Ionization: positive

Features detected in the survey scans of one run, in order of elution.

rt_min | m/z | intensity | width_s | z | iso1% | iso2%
4.16 | 114.970 | 1.1e1 | 8 | - | - | -
4.16 | 569.181 | 1.0e1 | 5 | - | - | -
4.17 | 619.074 | 3.0e1 | 4 | - | - | -
4.17 | 588.123 | 2.5e1 | 5 | - | - | -
4.17 | 111.978 | 1.2e1 | 4 | - | - | -
4.18 | 330.552 | 2.1e1 | 5 | - | - | -
4.18 | 665.074 | 1.6e1 | 4 | - | - | -
4.18 | 445.103 | 1.4e1 | 4 | - | - | -
4.19 | 115.966 | 1.4e1 | 12 | - | - | -
4.19 | 169.981 | 1.2e1 | 6 | - | - | -
4.20 | 181.047 | 4.9e1 | 3 | - | - | -
4.20 | 158.005 | 1.4e1 | 3 | - | - | -
4.21 | 113.961 | 4.4e1 | 7 | - | - | -
4.22 | 581.155 | 1.1e1 | 3 | - | - | -
4.23 | 130.966 | 5.4e1 | 26 | - | - | -
4.23 | 141.959 | 3.9e1 | 13 | - | - | -
4.24 | 111.984 | 2.0e1 | 12 | - | - | -
4.24 | 694.065 | 1.2e1 | 3 | - | - | -
4.27 | 186.957 | 3.3e1 | 13 | - | - | -
4.30 | 100.508 | 1.3e1 | 13 | - | - | -
4.30 | 611.158 | 2.0e1 | 5 | - | - | -
4.31 | 611.170 | 1.9e1 | 6 | - | - | -
4.32 | 158.005 | 1.6e1 | 4 | - | - | -
4.32 | 112.016 | 1.5e1 | 10 | - | - | -
4.35 | 186.956 | 3.6e1 | 8 | - | - | -
4.35 | 112.963 | 1.3e1 | 3 | - | - | -
4.37 | 128.951 | 4.7e1 | 29 | - | - | -
4.38 | 115.960 | 1.6e1 | 4 | - | - | -
4.39 | 179.069 | 6.1e1 | 3 | - | - | -
4.39 | 169.975 | 1.1e1 | 8 | - | - | -
4.40 | 779.172 | 5.2e1 | 3 | - | - | -
4.40 | 755.174 | 2.7e1 | 3 | - | - | -
4.40 | 566.152 | 2.4e1 | 4 | - | - | -
4.40 | 105.034 | 2.1e1 | 3 | - | - | -
4.40 | 758.842 | 1.8e1 | 2 | - | - | -
4.42 | 819.194 | 5.5e1 | 3 | 1 | 37 | -
4.42 | 681.101 | 2.0e1 | 3 | - | - | -
4.42 | 649.147 | 1.3e1 | 4 | - | - | -
4.42 | 663.104 | 1.2e1 | 4 | - | - | -
4.43 | 840.110 | 3.7e1 | 3 | - | - | -
4.43 | 841.124 | 3.2e1 | 4 | - | - | -
4.43 | 1302.247 | 2.5e1 | 3 | - | - | -
4.43 | 464.123 | 2.3e1 | 3 | - | - | -
4.43 | 683.086 | 1.8e1 | 3 | - | - | -
4.43 | 651.614 | 1.1e1 | 4 | - | - | -
4.43 | 320.070 | 1.0e1 | 4 | - | - | -
4.44 | 115.963 | 1.2e1 | 4 | - | - | -
4.46 | 141.958 | 4.3e1 | 9 | - | - | -
4.47 | 145.931 | 1.4e1 | 10 | - | - | -
4.50 | 736.743 | 1.7e1 | 3 | - | - | -
4.50 | 112.958 | 1.6e1 | 5 | - | - | -
4.52 | 158.005 | 1.5e1 | 5 | - | - | -
4.52 | 801.209 | 3.3e1 | 3 | - | - | -
4.52 | 110.016 | 1.3e1 | 13 | - | - | -
4.53 | 596.157 | 3.2e1 | 5 | - | - | -
4.53 | 682.127 | 2.9e1 | 3 | - | - | -
4.54 | 114.074 | 1.2e1 | 4 | - | - | -
4.55 | 279.169 | 7.2e1 | 3 | - | - | -
4.55 | 112.013 | 1.9e1 | 4 | - | - | -
4.55 | 115.965 | 1.4e1 | 3 | - | - | -
4.56 | 156.964 | 1.2e1 | 4 | - | - | -
4.58 | 757.190 | 5.6e1 | 4 | - | - | -
4.59 | 788.194 | 2.4e1 | 4 | - | - | -
4.60 | 787.200 | 5.1e1 | 4 | - | - | -
4.61 | 186.953 | 3.5e1 | 4 | - | - | -
4.61 | 114.971 | 1.2e1 | 7 | - | - | -
4.62 | 100.509 | 1.3e1 | 6 | - | - | -
4.62 | 577.150 | 1.2e1 | 8 | - | - | -
4.62 | 461.765 | 1.0e1 | 4 | - | - | -
4.63 | 481.234 | 1.2e1 | 4 | - | - | -
4.63 | 115.963 | 1.5e1 | 8 | - | - | -
4.66 | 543.179 | 7.2e1 | 2 | - | - | -
4.67 | 137.059 | 2.6e1 | 4 | - | - | -
4.68 | 788.204 | 2.2e1 | 4 | - | - | -
4.68 | 141.958 | 4.3e1 | 12 | - | - | -
4.68 | 595.164 | 3.9e1 | 9 | - | - | -
4.68 | 165.055 | 3.9e1 | 4 | - | - | -
4.69 | 289.988 | 2.1e1 | 4 | - | - | -
4.70 | 112.016 | 2.0e1 | 22 | - | - | -
4.73 | 158.004 | 1.5e1 | 6 | - | - | -
4.74 | 111.984 | 2.1e1 | 5 | - | - | -
4.74 | 100.509 | 1.1e1 | 6 | - | - | -
4.75 | 339.072 | 6.9e1 | 3 | - | - | -
4.75 | 141.960 | 3.6e1 | 6 | - | - | -
4.76 | 156.971 | 1.2e1 | 3 | - | - | -
4.77 | 157.999 | 2.0e1 | 8 | - | - | -
4.78 | 159.967 | 1.4e1 | 4 | - | - | -
4.79 | 321.062 | 6.9e1 | 4 | - | - | -
4.79 | 112.956 | 1.2e1 | 4 | - | - | -
4.80 | 186.959 | 3.2e1 | 6 | - | - | -
4.80 | 111.983 | 2.1e1 | 7 | - | - | -
4.81 | 130.966 | 6.5e1 | 47 | - | - | -
4.83 | 595.162 | 3.2e1 | 5 | - | - | -
4.84 | 595.151 | 2.4e1 | 8 | - | - | -
4.85 | 165.054 | 2.7e1 | 4 | - | - | -
4.85 | 855.117 | 4.7e1 | 3 | - | - | -
4.85 | 854.130 | 3.5e1 | 3 | - | - | -
4.85 | 856.132 | 1.8e1 | 4 | - | - | -
4.87 | 678.075 | 2.5e1 | 4 | - | - | -
4.87 | 813.173 | 1.7e1 | 2 | - | - | -
4.87 | 1625.354 | 1.5e1 | 4 | - | - | -
4.88 | 494.141 | 6.4e1 | 4 | - | - | -
4.88 | 775.933 | 2.4e1 | 3 | - | - | -
4.88 | 783.164 | 1.5e1 | 5 | - | - | -
4.89 | 413.060 | 3.0e1 | 2 | - | - | -
4.90 | 110.018 | 1.7e1 | 4 | - | - | -
4.91 | 385.124 | 6.1e1 | 4 | - | - | -
4.92 | 347.074 | 5.9e1 | 3 | - | - | -
4.92 | 509.124 | 3.1e1 | 3 | - | - | -
4.93 | 463.108 | 1.5e1 | 3 | - | - | -
4.93 | 100.506 | 1.4e1 | 6 | - | - | -
4.95 | 114.971 | 1.2e1 | 5 | - | - | -
4.96 | 111.983 | 2.0e1 | 12 | - | - | -
4.96 | 579.169 | 1.9e1 | 4 | - | - | -
4.97 | 567.167 | 2.2e1 | 4 | - | - | -
4.98 | 182.189 | 4.6e1 | 4 | - | - | -
4.99 | 273.168 | 1.6e1 | 5 | - | - | -
5.00 | 347.077 | 1.8e1 | 3 | - | - | -
5.00 | 169.980 | 1.5e1 | 8 | - | - | -
5.01 | 112.012 | 2.0e1 | 5 | - | - | -
5.01 | 171.991 | 1.6e1 | 13 | - | - | -
5.01 | 128.951 | 6.3e1 | 45 | - | - | -
5.01 | 139.984 | 1.0e1 | 4 | - | - | -
5.02 | 112.963 | 1.5e1 | 4 | - | - | -
5.04 | 145.931 | 2.4e1 | 11 | - | - | -
5.04 | 738.099 | 1.6e1 | 4 | - | - | -
5.04 | 594.257 | 1.3e1 | 7 | - | - | -
5.07 | 111.019 | 5.4e1 | 47 | - | - | -
5.07 | 141.959 | 4.4e1 | 15 | - | - | -
5.07 | 609.176 | 4.3e1 | 3 | - | - | -
5.07 | 186.953 | 4.3e1 | 6 | - | - | -
5.07 | 595.155 | 2.2e1 | 8 | - | - | -
5.08 | 589.195 | 1.2e1 | 2 | - | - | -
5.12 | 627.187 | 1.6e1 | 4 | - | - | -
5.13 | 158.002 | 1.9e1 | 13 | - | - | -
5.14 | 317.031 | 2.8e1 | 4 | - | - | -
5.14 | 110.016 | 1.9e1 | 20 | - | - | -
5.16 | 186.955 | 3.9e1 | 3 | - | - | -
5.17 | 801.217 | 6.3e1 | 4 | 1 | 42 | -
5.17 | 145.927 | 1.1e1 | 9 | - | - | -
5.18 | 111.018 | 4.6e1 | 7 | - | - | -
5.18 | 639.180 | 2.9e1 | 4 | - | - | -
5.18 | 799.165 | 1.8e1 | 4 | - | - | -
5.20 | 100.509 | 1.0e1 | 11 | - | - | -
5.22 | 186.957 | 4.6e1 | 14 | - | - | -
5.22 | 111.981 | 2.4e1 | 13 | - | - | -
5.23 | 112.954 | 1.8e1 | 5 | - | - | -
5.23 | 115.961 | 1.1e1 | 6 | - | - | -
5.24 | 209.152 | 2.5e1 | 5 | - | - | -
5.25 | 263.973 | 2.1e1 | 4 | - | - | -
5.28 | 891.172 | 3.2e1 | 3 | - | - | -
5.28 | 114.973 | 1.3e1 | 3 | - | - | -
5.29 | 141.960 | 4.5e1 | 7 | - | - | -
5.29 | 493.783 | 1.3e1 | 3 | - | - | -
5.30 | 829.181 | 6.4e1 | 5 | 1 | 49 | -
5.30 | 331.087 | 6.0e1 | 3 | - | - | -
5.30 | 592.053 | 4.1e1 | 4 | - | - | -
5.30 | 171.991 | 1.2e1 | 5 | - | - | -
5.30 | 452.008 | 1.1e1 | 5 | - | - | -
5.31 | 492.120 | 6.3e1 | 5 | - | - | -
5.31 | 1038.167 | 5.1e1 | 4 | - | - | -
5.31 | 111.017 | 4.2e1 | 13 | - | - | -
5.31 | 525.124 | 2.3e1 | 4 | - | - | -
5.31 | 522.226 | 1.2e1 | 4 | - | - | -
5.31 | 182.975 | 1.1e1 | 6 | - | - | -
5.32 | 492.128 | 6.8e1 | 5 | - | - | -
5.32 | 591.070 | 1.3e1 | 4 | - | - | -
5.33 | 495.498 | 1.0e1 | 4 | - | - | -
5.34 | 464.122 | 3.8e1 | 3 | - | - | -
5.34 | 130.007 | 1.0e1 | 8 | - | - | -
5.36 | 351.071 | 1.7e1 | 4 | - | - | -
5.36 | 159.964 | 1.5e1 | 3 | - | - | -
5.37 | 133.100 | 1.6e1 | 4 | - | - | -
5.40 | 158.004 | 1.6e1 | 5 | - | - | -
5.40 | 169.980 | 1.4e1 | 5 | - | - | -
5.40 | 126.960 | 1.1e1 | 3 | - | - | -
5.41 | 141.957 | 4.2e1 | 7 | - | - | -
5.42 | 111.984 | 2.5e1 | 9 | - | - | -
5.42 | 114.970 | 1.6e1 | 9 | - | - | -
5.45 | 110.020 | 1.3e1 | 3 | - | - | -
5.47 | 154.991 | 1.2e1 | 8 | - | - | -
5.48 | 114.973 | 1.6e1 | 10 | - | - | -
5.48 | 145.925 | 1.6e1 | 5 | - | - | -
5.50 | 139.986 | 1.1e1 | 3 | - | - | -
5.52 | 494.129 | 6.1e1 | 4 | - | - | -
5.53 | 744.214 | 2.9e1 | 2 | - | - | -
5.53 | 100.507 | 1.3e1 | 10 | - | - | -
5.54 | 746.187 | 1.7e1 | 5 | - | - | -
5.58 | 169.978 | 1.9e1 | 3 | - | - | -
5.58 | 110.018 | 1.7e1 | 12 | - | - | -
5.58 | 145.926 | 1.1e1 | 3 | - | - | -
5.60 | 186.956 | 4.6e1 | 13 | - | - | -
5.61 | 139.986 | 1.1e1 | 5 | - | - | -
5.61 | 117.933 | 1.0e1 | 3 | - | - | -
5.63 | 141.960 | 4.0e1 | 11 | - | - | -
5.63 | 468.234 | 2.2e1 | 5 | - | - | -
5.64 | 719.221 | 2.0e1 | 3 | - | - | -
5.64 | 102.014 | 1.1e1 | 4 | - | - | -
5.65 | 659.184 | 3.8e1 | 4 | - | - | -
5.65 | 111.983 | 3.0e1 | 5 | - | - | -
5.65 | 112.952 | 1.1e1 | 6 | - | - | -
5.65 | 158.006 | 1.1e1 | 4 | - | - | -
5.67 | 114.967 | 1.7e1 | 3 | - | - | -
5.67 | 149.945 | 1.3e1 | 4 | - | - | -
5.69 | 567.175 | 3.6e1 | 5 | - | - | -
5.72 | 691.207 | 2.5e1 | 4 | - | - | -
5.72 | 100.505 | 1.3e1 | 3 | - | - | -
5.73 | 112.014 | 2.8e1 | 3 | - | - | -
5.73 | 285.170 | 1.9e1 | 5 | - | - | -
5.73 | 691.194 | 1.8e1 | 3 | - | - | -
5.73 | 115.964 | 1.8e1 | 13 | - | - | -
5.74 | 771.208 | 3.9e1 | 4 | - | - | -
5.75 | 141.957 | 4.8e1 | 9 | - | - | -
5.75 | 111.976 | 1.6e1 | 5 | - | - | -
5.76 | 149.953 | 1.1e1 | 3 | - | - | -
5.76 | 139.988 | 1.1e1 | 5 | - | - | -
5.77 | 110.020 | 2.0e1 | 8 | - | - | -
5.77 | 159.964 | 1.6e1 | 6 | - | - | -
5.78 | 112.952 | 1.3e1 | 4 | - | - | -
5.78 | 580.128 | 1.0e1 | 4 | - | - | -
5.78 | 141.960 | 5.3e1 | 16 | - | - | -
5.79 | 157.998 | 1.5e1 | 9 | - | - | -
5.80 | 128.952 | 7.2e1 | 60 | - | - | -
5.80 | 145.930 | 1.6e1 | 4 | - | - | -
5.81 | 154.987 | 1.7e1 | 6 | - | - | -
5.82 | 102.091 | 1.0e1 | 3 | - | - | -
5.83 | 171.989 | 1.5e1 | 5 | - | - | -
5.84 | 219.091 | 1.6e1 | 3 | - | - | -
5.84 | 241.886 | 1.3e1 | 4 | - | - | -
5.88 | 227.023 | 1.3e1 | 5 | - | - | -
5.90 | 112.017 | 2.0e1 | 6 | - | - | -
5.90 | 233.982 | 1.0e1 | 5 | - | - | -
5.91 | 139.038 | 2.7e1 | 3 | - | - | -
5.91 | 121.026 | 1.5e1 | 3 | - | - | -
5.93 | 100.508 | 1.5e1 | 15 | - | - | -
5.94 | 112.013 | 2.5e1 | 6 | - | - | -
5.94 | 1462.081 | 2.0e1 | 2 | - | - | -
5.94 | 358.133 | 1.9e1 | 4 | - | - | -
5.94 | 169.977 | 1.7e1 | 5 | - | - | -
5.95 | 241.886 | 1.5e1 | 4 | - | - | -
5.99 | 111.016 | 6.2e1 | 5 | - | - | -
5.99 | 114.972 | 1.5e1 | 7 | - | - | -
6.00 | 143.956 | 1.1e1 | 3 | - | - | -
6.02 | 156.959 | 1.1e1 | 4 | - | - | -
6.03 | 115.965 | 1.9e1 | 8 | - | - | -
6.03 | 112.956 | 1.4e1 | 10 | - | - | -
6.05 | 171.993 | 1.6e1 | 4 | - | - | -
6.06 | 186.956 | 5.1e1 | 18 | - | - | -
6.06 | 659.194 | 2.2e1 | 5 | - | - | -
6.07 | 699.189 | 3.3e1 | 6 | 1 | 55 | -
6.11 | 114.969 | 1.5e1 | 5 | - | - | -
6.11 | 159.961 | 1.9e1 | 4 | - | - | -
6.11 | 169.978 | 1.9e1 | 5 | - | - | -
6.11 | 761.202 | 1.2e1 | 5 | - | - | -
6.13 | 100.509 | 1.7e1 | 9 | - | - | -
6.13 | 139.991 | 1.2e1 | 4 | - | - | -
6.14 | 689.203 | 3.9e1 | 6 | - | - | -
6.14 | 149.949 | 1.5e1 | 5 | - | - | -
6.15 | 111.980 | 2.7e1 | 13 | - | - | -
6.17 | 186.954 | 4.4e1 | 5 | - | - | -
6.19 | 156.965 | 1.3e1 | 7 | - | - | -
6.20 | 131.969 | 1.0e1 | 6 | - | - | -
6.22 | 141.958 | 4.8e1 | 14 | - | - | -
6.22 | 145.934 | 1.8e1 | 6 | - | - | -
6.22 | 111.517 | 1.0e1 | 7 | - | - | -
6.24 | 115.961 | 1.7e1 | 4 | - | - | -
6.26 | 159.962 | 1.9e1 | 5 | - | - | -
6.26 | 149.950 | 1.3e1 | 2 | - | - | -
6.27 | 169.979 | 1.7e1 | 3 | - | - | -
6.28 | 186.957 | 5.1e1 | 16 | - | - | -
6.28 | 171.997 | 1.4e1 | 5 | - | - | -
6.29 | 241.880 | 1.0e1 | 5 | - | - | -
6.30 | 112.963 | 1.5e1 | 5 | - | - | -
6.31 | 110.017 | 2.4e1 | 46 | - | - | -
6.33 | 157.998 | 1.2e1 | 5 | - | - | -
6.37 | 143.957 | 1.2e1 | 15 | - | - | -
6.38 | 139.988 | 1.6e1 | 11 | - | - | -
6.38 | 114.972 | 1.6e1 | 4 | - | - | -
6.38 | 112.014 | 3.3e1 | 25 | - | - | -
6.41 | 154.985 | 1.3e1 | 3 | - | - | -
6.43 | 145.935 | 1.7e1 | 4 | - | - | -
6.44 | 159.965 | 1.4e1 | 6 | - | - | -
6.44 | 112.955 | 2.0e1 | 16 | - | - | -
6.46 | 141.961 | 4.8e1 | 3 | - | - | -
6.47 | 144.982 | 1.2e1 | 4 | - | - | -
6.50 | 111.989 | 2.3e1 | 5 | - | - | -
6.52 | 141.957 | 4.6e1 | 4 | - | - | -
6.53 | 100.508 | 1.6e1 | 9 | - | - | -
6.53 | 158.003 | 1.5e1 | 3 | - | - | -
6.53 | 156.964 | 1.3e1 | 9 | - | - | -
6.54 | 169.980 | 2.4e1 | 15 | - | - | -
6.56 | 110.017 | 2.5e1 | 15 | - | - | -
6.56 | 139.980 | 2.0e1 | 5 | - | - | -
6.58 | 145.931 | 2.1e1 | 4 | - | - | -
6.60 | 100.504 | 2.0e1 | 6 | - | - | -
6.64 | 149.945 | 1.1e1 | 4 | - | - | -
6.66 | 171.994 | 2.5e1 | 3 | - | - | -
6.66 | 159.965 | 1.7e1 | 4 | - | - | -
6.66 | 143.956 | 1.3e1 | 7 | - | - | -
6.67 | 115.963 | 2.5e1 | 12 | - | - | -
6.69 | 145.930 | 1.5e1 | 6 | - | - | -
6.71 | 115.968 | 2.3e1 | 3 | - | - | -
6.71 | 169.972 | 1.5e1 | 3 | - | - | -
6.73 | 117.933 | 1.0e1 | 4 | - | - | -
6.74 | 186.957 | 5.5e1 | 27 | - | - | -
6.74 | 141.960 | 5.3e1 | 25 | - | - | -
6.75 | 112.011 | 3.4e1 | 5 | - | - | -
6.75 | 117.956 | 1.1e1 | 5 | - | - | -
6.76 | 112.954 | 1.2e1 | 4 | - | - | -
6.77 | 258.888 | 1.3e1 | 3 | - | - | -
6.80 | 159.963 | 2.0e1 | 5 | - | - | -
6.80 | 241.882 | 1.9e1 | 7 | - | - | -
6.81 | 112.961 | 2.0e1 | 3 | - | - | -
6.82 | 141.956 | 5.9e1 | 10 | - | - | -
6.82 | 158.003 | 1.6e1 | 9 | - | - | -
6.85 | 100.508 | 1.8e1 | 11 | - | - | -
6.87 | 169.977 | 2.5e1 | 9 | - | - | -
6.87 | 115.964 | 2.7e1 | 8 | - | - | -
6.87 | 139.987 | 1.3e1 | 4 | - | - | -
6.88 | 117.934 | 1.0e1 | 4 | - | - | -
6.91 | 303.878 | 1.1e1 | 7 | - | - | -
6.92 | 112.959 | 2.3e1 | 6 | - | - | -
6.94 | 149.951 | 1.1e1 | 6 | - | - | -
6.95 | 169.972 | 1.6e1 | 5 | - | - | -
6.97 | 130.968 | 6.8e1 | 4 | - | - | -
6.98 | 110.016 | 3.1e1 | 3 | - | - | -
7.02 | 111.983 | 3.0e1 | 24 | - | - | -
7.02 | 115.967 | 2.1e1 | 5 | - | - | -
7.03 | 110.019 | 2.2e1 | 4 | - | - | -
7.04 | 258.883 | 1.4e1 | 7 | - | - | -
7.04 | 171.986 | 1.9e1 | 4 | - | - | -
7.05 | 100.509 | 2.0e1 | 5 | - | - | -
7.07 | 497.135 | 1.9e1 | 5 | - | - | -
7.08 | 154.986 | 2.0e1 | 3 | - | - | -
7.08 | 126.961 | 1.2e1 | 5 | - | - | -
7.08 | 143.957 | 1.2e1 | 6 | - | - | -
7.09 | 115.962 | 2.8e1 | 9 | - | - | -
7.09 | 110.018 | 2.8e1 | 17 | - | - | -
7.09 | 114.968 | 1.5e1 | 5 | - | - | -
7.11 | 154.991 | 1.8e1 | 8 | - | - | -
7.12 | 141.958 | 4.8e1 | 12 | - | - | -
7.12 | 171.997 | 1.8e1 | 5 | - | - | -
7.13 | 385.155 | 2.5e1 | 5 | - | - | -
7.13 | 159.119 | 1.5e1 | 4 | - | - | -
7.14 | 149.130 | 4.2e1 | 9 | - | - | -
7.14 | 111.520 | 1.3e1 | 7 | - | - | -
7.15 | 383.153 | 3.8e1 | 6 | - | - | -
7.15 | 527.154 | 7.2e1 | 7 | - | - | -
7.17 | 257.183 | 1.6e1 | 2 | - | - | -
7.19 | 186.955 | 5.7e1 | 7 | - | - | -
7.19 | 177.126 | 1.9e1 | 9 | - | - | -
7.20 | 383.147 | 4.5e1 | 5 | - | - | -
7.20 | 365.133 | 3.3e1 | 5 | - | - | -
7.20 | 159.115 | 1.7e1 | 4 | - | - | -
7.20 | 133.100 | 1.3e1 | 9 | - | - | -
7.20 | 710.365 | 6.9e1 | 7 | - | - | -
7.20 | 360.272 | 3.5e1 | 6 | - | - | -
7.20 | 257.189 | 1.7e1 | 3 | - | - | -
7.20 | 267.065 | 1.6e1 | 5 | - | - | -
7.20 | 213.149 | 1.3e1 | 3 | - | - | -
7.21 | 352.214 | 5.6e1 | 4 | - | - | -
7.21 | 276.206 | 5.5e1 | 3 | - | - | -
7.21 | 266.060 | 4.6e1 | 5 | - | - | -
7.21 | 385.149 | 2.6e1 | 6 | - | - | -
7.23 | 128.948 | 5.1e1 | 4 | - | - | -
7.24 | 112.956 | 1.7e1 | 10 | - | - | -
7.25 | 145.930 | 1.9e1 | 9 | - | - | -
7.25 | 139.984 | 1.3e1 | 4 | - | - | -
7.26 | 141.957 | 4.5e1 | 8 | - | - | -
7.28 | 527.152 | 3.8e1 | 10 | - | - | -
7.29 | 111.516 | 1.2e1 | 7 | - | - | -
7.30 | 115.961 | 1.9e1 | 10 | - | - | -
7.30 | 156.958 | 1.0e1 | 5 | - | - | -
7.33 | 112.519 | 1.3e1 | 3 | - | - | -
7.34 | 141.960 | 5.6e1 | 25 | - | - | -
7.37 | 159.970 | 1.2e1 | 2 | - | - | -
7.41 | 111.519 | 1.2e1 | 6 | - | - | -
7.42 | 143.959 | 1.2e1 | 3 | - | - | -
7.42 | 171.991 | 1.7e1 | 8 | - | - | -
7.43 | 111.984 | 2.9e1 | 4 | - | - | -
7.43 | 112.958 | 2.2e1 | 8 | - | - | -
7.45 | 186.960 | 5.0e1 | 7 | - | - | -
7.48 | 169.980 | 2.2e1 | 6 | - | - | -
7.48 | 186.955 | 5.6e1 | 16 | - | - | -
7.51 | 110.019 | 2.6e1 | 2 | - | - | -
7.51 | 258.883 | 1.0e1 | 4 | - | - | -
7.53 | 112.015 | 3.9e1 | 57 | - | - | -
7.53 | 115.962 | 2.3e1 | 5 | - | - | -
7.53 | 111.980 | 2.3e1 | 5 | - | - | -
7.55 | 385.168 | 3.7e1 | 4 | - | - | -
7.55 | 147.114 | 1.8e1 | 7 | - | - | -
7.55 | 169.983 | 1.7e1 | 5 | - | - | -
7.56 | 714.397 | 4.8e1 | 8 | - | - | -
7.56 | 612.291 | 1.3e1 | 6 | - | - | -
7.56 | 167.146 | 1.0e1 | 4 | - | - | -
7.57 | 213.149 | 2.1e1 | 5 | - | - | -
7.58 | 182.975 | 1.3e1 | 5 | - | - | -
7.60 | 266.058 | 5.4e1 | 10 | - | - | -
7.60 | 154.989 | 1.7e1 | 5 | - | - | -
7.60 | 367.158 | 1.2e1 | 5 | - | - | -
